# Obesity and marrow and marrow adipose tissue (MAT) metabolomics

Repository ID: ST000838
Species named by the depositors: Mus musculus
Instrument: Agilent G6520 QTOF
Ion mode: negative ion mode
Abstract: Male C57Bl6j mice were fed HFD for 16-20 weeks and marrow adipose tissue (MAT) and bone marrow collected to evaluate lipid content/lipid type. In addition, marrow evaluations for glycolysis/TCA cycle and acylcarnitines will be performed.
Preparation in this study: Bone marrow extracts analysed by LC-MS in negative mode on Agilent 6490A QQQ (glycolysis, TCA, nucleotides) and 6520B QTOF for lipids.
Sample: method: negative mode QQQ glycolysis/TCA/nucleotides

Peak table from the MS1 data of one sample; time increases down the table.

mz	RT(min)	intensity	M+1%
516.284	15.19	4.7e2	-
445.243	15.19	4.3e2	-
500.266	15.19	3.9e2	-
158.847	15.19	3.2e2	-
153.869	15.21	6.4e2	-
419.210	15.21	5.2e2	-
388.130	15.21	5.1e2	-
460.236	15.21	4.8e2	-
269.901	15.21	2.9e2	-
517.283	15.23	7.8e2	-
119.035	15.23	7.3e2	-
368.887	15.23	5.6e2	-
514.295	15.23	4.1e2	-
664.335	15.23	3.3e2	-
201.804	15.23	3.0e2	-
486.258	15.24	7.8e2	-
673.342	15.24	5.4e2	-
288.070	15.24	5.1e2	-
241.217	15.24	4.5e2	-
155.866	15.24	4.1e2	-
502.262	15.26	6.3e2	-
326.024	15.26	5.9e2	-
176.046	15.28	5.9e2	-
136.933	15.28	3.8e2	-
472.250	15.29	8.2e2	-
663.351	15.29	5.2e2	-
347.092	15.29	5.1e2	-
697.354	15.29	4.5e2	-
729.353	15.29	3.3e2	-
401.197	15.29	3.0e2	-
402.996	15.31	7.4e2	-
434.298	15.31	4.1e2	-
331.107	15.31	3.5e2	-
367.069	15.31	3.0e2	-
530.315	15.34	7.6e2	-
250.979	15.34	5.7e2	-
248.041	15.34	5.5e2	-
261.059	15.34	4.9e2	-
485.273	15.36	4.9e2	-
499.275	15.36	4.1e2	-
665.334	15.36	3.5e2	-
471.261	15.38	5.1e2	-
528.299	15.38	3.2e2	-
172.841	15.39	4.8e2	-
475.281	15.39	4.6e2	-
697.345	15.39	4.5e2	-
368.881	15.39	4.4e2	-
332.144	15.39	4.2e2	-
440.875	15.39	3.9e2	-
214.914	15.39	3.5e2	-
314.908	15.41	5.9e2	-
269.246	15.41	4.4e2	-
389.117	15.41	4.1e2	-
375.183	15.41	3.4e2	-
173.958	15.43	8.9e2	-
504.289	15.43	6.2e2	-
491.261	15.43	4.9e2	-
477.271	15.43	4.9e2	-
297.821	15.43	4.6e2	-
546.313	15.43	4.0e2	-
313.905	15.43	3.7e2	-
635.360	15.44	8.1e2	-
529.296	15.44	7.2e2	-
132.868	15.44	4.2e2	-
477.265	15.44	3.2e2	-
505.281	15.46	8.4e2	-
329.095	15.46	6.0e2	-
119.032	15.46	5.5e2	-
445.246	15.46	5.1e2	-
311.172	15.46	4.9e2	-
372.868	15.46	4.5e2	-
338.899	15.46	3.8e2	-
397.867	15.46	3.0e2	-
446.237	15.48	6.1e2	-
253.020	15.49	5.5e2	-
511.290	15.49	5.5e2	-
227.201	15.49	5.4e2	-
248.045	15.49	4.2e2	-
174.841	15.49	3.3e2	-
727.359	15.51	5.0e2	-
331.108	15.51	4.9e2	-
516.282	15.51	4.3e2	-
499.282	15.51	4.3e2	-
158.848	15.51	4.1e2	-
579.330	15.51	3.3e2	-
605.352	15.53	3.5e2	-
403.001	15.54	8.3e2	-
136.890	15.54	8.0e2	-
527.279	15.54	5.7e2	-
259.924	15.54	5.3e2	-
119.035	15.56	7.4e2	-
412.827	15.56	4.6e2	-
528.289	15.56	4.0e2	-
304.064	15.56	3.3e2	-
474.249	15.57	5.9e2	-
350.867	15.57	5.9e2	-
474.843	15.57	4.9e2	-
233.059	15.57	4.8e2	-
727.354	15.57	4.1e2	-
261.058	15.57	4.0e2	-
415.183	15.57	3.7e2	-
257.931	15.59	7.0e2	-
347.088	15.59	5.4e2	-
227.204	15.59	5.1e2	-
415.176	15.59	4.0e2	-
471.262	15.59	3.6e2	-
310.106	15.59	3.5e2	-
419.216	15.61	6.3e2	-
294.886	15.61	5.2e2	-
447.270	15.61	4.1e2	-
112.051	15.61	4.0e2	-
417.183	15.61	3.7e2	-
464.271	15.62	4.4e2	-
491.268	15.64	5.2e2	-
341.027	15.64	4.3e2	-
473.270	15.66	5.6e2	-
531.288	15.66	4.6e2	-
407.280	15.67	7.3e2	-
533.302	15.67	3.6e2	-
444.866	15.67	3.3e2	-
330.922	15.69	5.4e2	-
458.223	15.69	5.0e2	-
532.315	15.69	4.9e2	-
136.936	15.69	4.5e2	-
517.278	15.71	8.8e2	-
502.272	15.71	6.0e2	-
235.924	15.71	5.9e2	-
326.022	15.71	5.8e2	-
637.341	15.72	6.0e2	-
253.219	15.72	5.9e2	-
335.904	15.72	5.3e2	-
661.367	15.72	4.8e2	-
511.293	15.72	4.1e2	-
447.253	15.72	3.7e2	-
504.297	15.74	7.2e2	-
341.033	15.74	4.9e2	-
430.834	15.74	4.4e2	-
132.868	15.74	3.5e2	-
505.280	15.76	7.6e2	-
472.246	15.76	7.4e2	-
259.925	15.76	4.8e2	-
416.270	15.76	3.8e2	-
506.291	15.76	2.7e2	-
486.253	15.77	8.4e2	-
172.841	15.77	3.9e2	-
528.290	15.77	3.6e2	-
255.826	15.77	2.9e2	-
665.332	15.77	2.8e2	-
421.224	15.79	8.2e2	-
485.272	15.79	5.4e2	-
316.065	15.79	4.3e2	-
317.098	15.79	3.8e2	-
697.346	15.79	3.8e2	-
445.240	15.81	5.6e2	-
227.200	15.81	5.5e2	-
329.093	15.81	4.9e2	-
699.354	15.81	3.7e2	-
518.279	15.81	3.1e2	-
531.295	15.82	5.2e2	-
238.981	15.82	4.5e2	-
180.990	15.82	3.7e2	-
390.253	15.82	3.0e2	-
398.865	15.82	2.9e2	-
499.274	15.84	5.7e2	-
475.288	15.84	4.5e2	-
434.298	15.84	3.9e2	-
276.051	15.86	4.6e2	-
543.296	15.86	4.1e2	-
337.899	15.87	5.6e2	-
212.929	15.87	3.5e2	-
380.978	15.89	7.4e2	-
514.293	15.89	4.5e2	-
491.271	15.91	6.7e2	-
250.979	15.91	5.5e2	-
637.335	15.91	5.0e2	-
347.088	15.91	4.8e2	-
697.353	15.91	4.3e2	-
464.266	15.91	4.0e2	-
282.254	15.91	3.4e2	-
269.900	15.91	3.2e2	-
490.282	15.92	7.0e2	-
153.868	15.92	6.0e2	-
158.848	15.92	4.3e2	-
269.247	15.94	5.0e2	-
338.897	15.94	4.7e2	-
661.374	15.94	3.7e2	-
174.838	15.94	3.5e2	-
500.273	15.94	3.1e2	-
253.016	15.96	5.0e2	-
673.335	15.96	4.9e2	-
59.014	15.97	7.1e2	-
532.309	15.97	5.4e2	-
276.048	15.97	4.3e2	-
389.124	15.97	3.2e2	-
372.869	15.99	5.5e2	-
458.221	15.99	4.1e2	-
367.068	15.99	3.3e2	-
136.935	16.01	6.1e2	-
132.868	16.01	4.9e2	-
418.232	16.01	4.2e2	-
